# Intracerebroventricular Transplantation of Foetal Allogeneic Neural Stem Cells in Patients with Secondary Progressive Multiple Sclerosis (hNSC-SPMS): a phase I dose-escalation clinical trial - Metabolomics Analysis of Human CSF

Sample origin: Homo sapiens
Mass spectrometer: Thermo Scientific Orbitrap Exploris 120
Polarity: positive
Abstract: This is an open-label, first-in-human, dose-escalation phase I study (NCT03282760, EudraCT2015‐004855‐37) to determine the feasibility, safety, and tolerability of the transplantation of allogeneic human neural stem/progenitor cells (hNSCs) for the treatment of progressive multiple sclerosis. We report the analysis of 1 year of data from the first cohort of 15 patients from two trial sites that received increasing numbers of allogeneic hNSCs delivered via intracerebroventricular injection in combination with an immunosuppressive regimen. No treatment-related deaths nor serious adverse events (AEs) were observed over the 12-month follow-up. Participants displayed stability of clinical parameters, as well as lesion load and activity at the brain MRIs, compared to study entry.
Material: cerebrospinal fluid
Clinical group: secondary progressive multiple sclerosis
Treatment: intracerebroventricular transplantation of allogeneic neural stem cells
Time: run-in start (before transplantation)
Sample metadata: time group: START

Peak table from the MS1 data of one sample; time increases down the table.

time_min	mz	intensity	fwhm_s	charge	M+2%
0.68	726.6775	4.8e5	1	-	-
0.68	185.0322	4.2e5	1	-	-
0.68	436.8841	4.1e5	1	-	-
0.68	608.7632	3.9e5	1	-	-
0.68	550.8046	3.9e5	1	-	-
0.68	198.0849	3.9e5	1	-	-
0.68	730.6719	3.1e5	1	-	-
0.68	510.8170	2.8e5	1	-	-
0.68	189.1346	2.8e5	1	-	-
0.68	556.7955	2.7e5	1	-	-
0.68	221.9880	2.0e5	1	-	-
0.68	512.8140	1.6e5	1	-	-
0.68	486.8246	1.5e5	1	-	-
0.68	170.9697	1.4e5	1	-	-
0.68	155.0427	1.1e5	2	-	-
0.68	380.9226	8.8e5	1	-	-
0.68	144.0655	8.6e5	2	-	-
0.68	261.0112	7.9e5	1	-	-
0.68	263.0737	6.4e5	3	-	-
0.68	211.0188	4.8e5	1	-	-
0.68	119.0856	4.7e5	1	-	-
0.68	616.9477	3.3e5	1	-	-
0.68	614.9507	2.7e5	1	-	-
0.68	103.0392	2.5e5	2	-	-
0.68	263.0082	2.5e5	1	-	-
0.68	117.0548	1.8e5	2	-	-
0.68	221.0634	1.2e5	1	-	-
0.69	332.0952	6.5e5	2	-	-
0.69	316.1115	6.3e5	1	-	-
0.69	231.1451	6.1e5	1	-	-
0.69	499.0335	6.0e5	1	-	-
0.69	129.0660	4.5e5	1	-	-
0.69	276.1190	3.8e5	1	-	-
0.69	354.0772	3.4e5	1	-	-
0.69	501.0304	3.2e5	1	-	-
0.69	115.0634	2.7e5	1	-	-
0.69	87.0805	2.4e5	1	-	-
0.69	133.0739	2.4e5	1	-	-
0.69	412.0358	1.3e5	2	-	-
0.69	249.1557	9.2e5	1	-	-
